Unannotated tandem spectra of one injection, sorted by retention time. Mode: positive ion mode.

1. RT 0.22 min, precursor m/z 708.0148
708.0052,4.6|706.1943,17.5|705.1810,29.4|689.2123,6.9|528.1642,12.9|527.1597,64.6|447.0280,6.5|408.9580,6.1|407.1011,8.4|381.0804,8.6|367.1116,5.2|366.1104,18.2|365.1043,100.0|364.1196,10.1|340.9438,4.6|296.0617,5.6|280.0881,11.6|267.0488,15.0|226.9461,5.7|219.0220,6.8|203.0531,5.2|180.0049,4.6|112.8937,10.0|104.1047,4.8|90.9764,5.2

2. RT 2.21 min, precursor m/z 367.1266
365.1310,6.9|323.1237,6.9|322.1237,15.9|321.1201,93.6|295.1069,4.0|278.0970,13.7|277.0954,55.9|259.0831,9.1|251.0792,27.7|234.0711,5.6|233.0693,100.0|225.0598,4.3|215.0605,6.3|207.0518,26.2|190.0506,5.0|189.0426,72.2|163.0270,14.2|145.0161,27.3|100.9892,4.2

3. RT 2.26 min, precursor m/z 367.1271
365.1339,9.5|323.1248,4.0|322.1244,18.5|321.1216,100.0|295.1078,5.2|278.0971,9.0|277.0938,96.4|275.0811,5.4|259.0866,8.3|252.0842,7.0|251.0805,31.3|234.0691,11.1|233.0681,86.4|231.0531,5.3|215.0577,7.5|207.0520,33.4|189.0412,58.3|163.0257,12.3|145.0156,43.2|100.9916,6.8

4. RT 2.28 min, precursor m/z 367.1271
365.1358,4.1|322.1233,17.1|321.1215,100.0|278.1001,7.6|277.0938,59.2|259.0809,4.3|251.0796,23.5|234.0716,8.8|233.0694,78.0|215.0594,5.7|207.0536,26.4|189.0420,63.9|181.0365,4.5|163.0279,12.3|146.0215,4.1|145.0166,34.0|100.9923,3.9

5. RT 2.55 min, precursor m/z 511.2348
511.2354,100.0|350.1873,4.3|349.1827,30.6

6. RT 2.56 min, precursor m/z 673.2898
673.2877,100.0|511.2370,11.0|501.1578,3.0|349.1833,8.0

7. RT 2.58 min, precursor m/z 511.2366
511.2365,100.0|350.1830,6.7|349.1831,31.1|283.1194,3.7

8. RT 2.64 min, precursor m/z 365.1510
365.1543,100.0|363.1630,9.4|321.1211,16.2|277.0979,25.4|269.0013,5.5|263.0644,4.1|251.0832,10.5|233.0671,39.0|207.0517,13.5|190.0522,4.4|189.0428,26.9|175.0522,4.4|163.0270,8.3|145.0152,11.2

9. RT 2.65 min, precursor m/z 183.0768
183.0764,5.0|181.0401,6.3|163.0267,45.8|161.0632,17.3|161.0121,5.5|159.0313,5.3|148.0550,4.3|145.0166,100.0|143.0015,14.9|139.0508,35.0|137.0121,3.2|126.0430,16.0|124.9901,8.6|118.9999,16.7|117.0378,11.3|113.0371,5.6|104.0297,8.9|100.9901,57.5|98.9738,8.4|97.9687,3.5|95.0251,7.9|82.9793,3.6

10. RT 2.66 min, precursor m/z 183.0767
183.0785,4.6|181.0383,5.9|177.0415,4.0|164.0289,4.2|163.0267,34.8|161.0637,13.2|161.0122,4.7|149.0104,4.3|146.0199,6.0|145.0155,100.0|143.0019,16.2|139.0500,16.1|127.0443,3.7|126.0436,11.2|124.9908,12.2|119.0005,30.3|117.0377,12.0|115.0059,7.9|113.9629,5.1|113.0340,5.7|104.0268,6.6|100.9893,57.6|91.0223,6.3|82.9771,6.2

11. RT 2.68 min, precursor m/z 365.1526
365.1487,12.2|363.1604,100.0|306.1574,3.8|305.1569,45.0

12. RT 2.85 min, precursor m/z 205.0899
205.0898,4.3|190.0442,3.1|189.0428,62.5|187.0243,5.0|183.0756,18.5|181.0374,5.2|171.0310,3.2|163.0262,41.8|161.0637,40.4|161.0109,3.6|160.0561,3.7|152.0585,3.3|148.0567,3.1|146.0183,5.0|145.0160,100.0|143.0003,6.4|139.0509,38.7|126.0430,17.8|124.9893,8.2|118.9997,13.5|117.0371,10.6|113.0345,4.0|100.9895,57.1|82.9773,3.3

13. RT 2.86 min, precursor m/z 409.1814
409.1799,100.0|407.1881,14.6|366.1557,2.3|365.1490,5.4|321.1216,10.0|303.1075,5.6|278.0994,2.0|277.0962,17.7|259.0818,4.0|252.0814,2.0|251.0803,9.6|234.0684,3.0|233.0670,28.0|207.0530,6.8|205.0914,2.6|189.0427,11.1|163.0249,2.6|145.0161,5.9

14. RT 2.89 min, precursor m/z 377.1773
377.1779,100.0|306.1573,1.8|305.1567,11.1|288.1485,0.8|287.1462,3.8

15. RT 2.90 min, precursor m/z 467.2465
467.2456,100.0|449.1765,1.2|140.0651,1.3

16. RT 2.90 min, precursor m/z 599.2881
599.2881,100.0|437.2329,12.0|303.0866,13.5|283.1512,8.7

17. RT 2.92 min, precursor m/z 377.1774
377.1774,100.0|306.1620,2.2|305.1566,14.8|287.1450,4.3|165.0895,1.1|149.0607,1.1

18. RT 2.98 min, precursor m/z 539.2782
537.2535,4.6|481.2504,3.8|480.2480,30.8|479.2479,100.0|227.1002,3.2

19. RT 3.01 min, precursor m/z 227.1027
227.1027,12.8|215.0592,3.8|207.0529,25.6|205.0896,21.4|189.0419,71.2|187.0283,3.4|183.0763,26.4|181.0376,9.2|174.0714,5.8|171.0313,3.6|163.0276,40.9|161.0634,36.5|152.0577,4.8|145.0160,100.0|143.0018,5.4|139.0497,36.6|126.0427,11.4|124.9892,6.1|119.0005,9.9|117.0370,5.1|100.9895,47.7

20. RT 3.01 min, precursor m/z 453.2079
453.2089,100.0|451.2143,25.3|451.1598,1.4|451.1055,1.0|409.1715,1.2|363.1598,1.3|347.1353,1.1|277.0949,1.1|275.1086,1.7|251.0801,1.3|241.0395,1.0|233.0692,2.2|189.0382,1.5|163.0229,1.2

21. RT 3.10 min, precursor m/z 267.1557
267.1561,100.0|265.1427,6.4|238.1547,4.8|114.0661,10.1

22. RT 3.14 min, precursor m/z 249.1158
249.1157,25.6|234.0694,5.5|233.0684,100.0|227.1023,35.1|207.0515,51.0|205.0879,25.6|204.0769,6.3|203.0702,7.8|189.0427,97.4|187.0732,5.5|187.0237,5.3|183.0780,30.2|181.0366,6.1|174.0719,9.9|170.0712,8.3|163.0266,41.8|161.0638,45.0|159.0780,7.1|152.0588,8.5|148.0558,9.8|145.0643,5.1|145.0160,95.4|139.0508,30.4|129.0677,5.8|126.0426,10.1|119.0005,10.2|117.0388,5.6|100.9898,38.8

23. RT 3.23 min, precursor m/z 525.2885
525.6747,1.5|525.5922,2.2|525.2886,100.0

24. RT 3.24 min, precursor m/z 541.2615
541.2621,100.0|539.2672,72.9

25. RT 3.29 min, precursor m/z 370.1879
370.1885,100.0|300.4796,31.8|298.4848,40.4|270.4827,29.3|258.4733,29.6|181.0486,27.1

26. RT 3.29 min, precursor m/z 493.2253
493.2253,100.0|393.2132,9.8|251.1251,5.5

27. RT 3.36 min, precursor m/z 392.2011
392.1995,100.0|260.1526,21.2|204.0901,9.4|161.0665,9.6|89.0602,20.0

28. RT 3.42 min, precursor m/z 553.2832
553.2844,99.5|551.3045,100.0|267.1552,6.3

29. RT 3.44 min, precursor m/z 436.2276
436.2273,100.0|434.7196,1.5|434.2252,4.5|433.7208,10.4|433.2191,14.1|412.2102,1.0|411.7094,1.1|411.2133,2.0|404.7043,1.3|404.2066,0.9|393.2098,2.1|283.1246,1.3|277.0996,1.9|261.1313,1.2|251.0786,1.1|233.0667,1.9|207.0490,1.1|196.0882,1.1|189.0405,1.9|184.0661,1.1|145.0162,1.1|89.0577,1.1|87.0429,0.9

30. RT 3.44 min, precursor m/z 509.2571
509.2582,100.0|507.2767,9.6|463.2523,3.6|437.1980,1.9|393.2078,6.2|268.1572,6.8|267.1563,47.2

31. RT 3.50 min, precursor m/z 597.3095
597.3101,100.0|595.3301,75.2|507.2794,2.5

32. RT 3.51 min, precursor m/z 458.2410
458.2402,100.0|456.2292,3.6|455.7349,8.9|455.2327,7.8|437.2334,2.4|433.7245,1.6|433.2103,2.3|419.2328,1.1|393.2062,1.8|350.1849,1.0|305.1569,1.4|292.1378,1.3|277.1034,1.1|261.1321,1.1|259.0861,1.0|233.0650,2.5|217.1021,1.2|207.0984,1.0|205.0867,1.0|195.1172,1.0|133.0867,4.9|113.0591,2.1|89.0593,2.4

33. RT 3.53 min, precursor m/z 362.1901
362.1905,100.0|360.6871,1.6|360.1856,4.6|359.6832,8.6|359.1829,2.2|337.6681,1.5|321.1241,0.9|278.0976,1.5|277.0943,1.8|237.0592,1.3|233.0688,4.4|232.0932,0.9|227.0613,0.9|215.0570,0.9|207.0530,1.9|189.0430,3.6|183.0766,1.4|177.1096,0.9|174.0716,0.9|163.0278,1.1|155.0627,1.3|145.0155,2.2|133.0852,3.5|120.0461,1.0|111.0412,0.9|89.0586,4.7

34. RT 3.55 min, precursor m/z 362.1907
362.1904,100.0|337.6754,4.1|277.0962,3.0|259.1140,2.4|245.0685,2.9|234.0698,2.4|233.0713,6.6|227.0572,6.0|209.0433,2.8|207.0529,2.4|189.0404,5.1|163.0737,3.0|89.0592,6.8

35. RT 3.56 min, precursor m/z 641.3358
641.3359,100.0|639.3557,22.1|551.3020,0.9|471.1187,0.8

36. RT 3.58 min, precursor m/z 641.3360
641.3339,100.0|639.3576,65.0|602.0222,3.3|429.1505,7.2

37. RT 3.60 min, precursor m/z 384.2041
384.2030,100.0|382.2002,1.7|381.6953,3.3|381.1994,1.2|365.1975,0.6|359.6868,2.3|359.1781,1.1|337.6711,0.6|321.1180,0.9|287.1459,0.5|277.0920,0.6|233.0705,2.7|218.0956,0.6|215.0882,0.5|215.0462,0.6|207.0570,0.7|196.0894,0.8|189.0408,1.3|177.1096,1.1|163.0324,0.7|145.0169,0.7|144.0773,1.2|133.0849,2.0|89.0589,3.7

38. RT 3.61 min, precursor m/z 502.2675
502.2667,100.0|500.7626,1.6|500.2595,2.1|499.7598,3.8|499.2574,8.6|482.2666,0.5|481.2676,1.5|479.2464,0.9|477.2476,0.8|471.2432,0.5|470.7406,0.7|470.2462,0.9|463.2556,0.8|444.2061,0.5|437.2388,1.2|435.2289,0.7|402.2031,0.5|350.1926,0.6|349.1917,0.5|339.1545,0.7|277.0946,1.0|265.1413,0.8|203.0519,1.3|133.0837,1.0|113.0578,0.7|107.0469,0.6|89.0594,1.2|69.0350,0.8

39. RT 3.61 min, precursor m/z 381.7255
380.2131,30.6|379.2137,36.7|365.1860,22.7|359.1834,29.1|326.1446,21.9|322.1773,19.6|321.1246,24.0|277.0912,19.4|262.1240,20.7|251.0763,25.2|241.0793,19.6|233.0708,100.0|205.0912,21.2|189.0405,43.1|177.1106,34.2|174.0711,21.4|145.0126,22.5|107.0465,57.6|89.0571,20.4

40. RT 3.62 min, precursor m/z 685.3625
685.3625,100.0|683.3824,15.6|595.3339,0.6

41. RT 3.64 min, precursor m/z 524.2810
524.2793,100.0|522.7655,0.6|522.2704,2.1|521.7747,7.2|521.2722,10.6|507.2837,0.6|499.2569,1.1|481.2604,0.6|461.2308,0.6|455.2247,0.6|437.2305,1.3|393.2097,0.9|315.1139,0.8|277.0991,0.6|261.1266,0.8|207.0535,0.9|189.0451,0.6|166.0828,0.5|133.0859,0.9

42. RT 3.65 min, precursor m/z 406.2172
406.2166,100.0|404.2117,1.3|403.7078,2.8|403.2094,0.9|381.1865,0.5|277.0992,0.8|240.1058,0.8|233.0684,0.9|221.1350,0.5|196.0831,0.8|189.0422,1.5|177.1128,0.6|145.0149,0.7|144.0767,1.3|133.0835,1.6|89.0586,1.3

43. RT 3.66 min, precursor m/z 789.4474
789.4468,100.0|789.3391,1.6

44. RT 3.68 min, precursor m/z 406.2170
406.2176,100.0|403.2090,6.1|353.0989,4.3|251.0800,4.3|233.0726,6.3|89.0587,5.4

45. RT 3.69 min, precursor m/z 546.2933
546.2943,100.0|544.2841,3.0|544.1947,0.8|543.7899,5.5|543.2836,5.6|543.1913,1.4|525.2859,0.8|481.2758,0.7|437.2302,0.9|393.2103,0.8|391.2043,0.6|349.1820,0.7|337.1090,0.7|323.0388,0.6|261.1271,0.6|233.0697,0.7|173.0777,0.9|89.0598,1.0

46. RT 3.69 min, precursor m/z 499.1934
499.1915,100.0|497.2563,7.5|496.2250,5.2|471.7512,5.2|471.2476,20.6|337.1401,5.4|205.0845,5.2|165.0887,6.8|163.0342,6.8

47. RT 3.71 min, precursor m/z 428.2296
428.2290,100.0|426.2289,1.0|425.7241,3.6|425.2188,3.7|404.2210,0.7|403.2018,1.0|321.1221,0.8|249.0480,0.8|240.1067,0.9|233.0687,1.4|232.0690,2.9|218.0943,2.2|217.0417,0.7|216.0983,0.7|207.0533,0.7|189.0394,1.1|177.1103,0.8|167.1038,0.7|161.0629,0.9|144.0774,1.2|136.0593,2.4|133.0847,2.0|89.0584,1.7

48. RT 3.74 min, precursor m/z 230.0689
215.0216,10.0|197.0110,35.5|180.0029,6.3|179.0004,58.4|165.9933,12.0|163.0272,4.3|161.9947,8.9|160.9899,100.0|150.0622,4.0|149.0587,27.7|147.9823,15.3|145.0165,9.2|117.0003,5.6|106.0353,6.8|105.0326,68.8|100.9893,6.5|77.0377,9.5

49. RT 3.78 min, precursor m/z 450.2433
450.2412,100.0|448.2807,2.3|447.2290,2.7|277.0953,2.4|262.1265,2.8|233.0782,3.6|133.0906,2.4

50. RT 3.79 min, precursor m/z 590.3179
590.3207,100.0|588.8165,2.3|588.3096,1.7|587.8083,3.8|587.3148,6.1|563.2559,1.1|560.3055,1.3|558.8110,1.1|558.2996,3.4|557.2802,1.4|337.1030,2.6|277.1020,1.6|233.0680,1.1|133.0816,3.3|89.0566,1.4

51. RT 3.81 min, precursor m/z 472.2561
472.2552,100.0|470.2940,0.8|470.2067,0.8|469.7525,2.8|469.2506,3.3|469.2051,1.6|409.1700,0.8|265.1386,0.8|263.1212,0.9|233.0759,1.3|177.1100,1.9|176.0744,1.2|89.0584,1.2

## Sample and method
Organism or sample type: Homo sapiens
Instrument: maXis
This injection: clinical group: pregnant; method: C18 RP-UHPLC, positive, Bruker maXis Impact; material: vaginal swab; treatment: before probiotic supplement
Project: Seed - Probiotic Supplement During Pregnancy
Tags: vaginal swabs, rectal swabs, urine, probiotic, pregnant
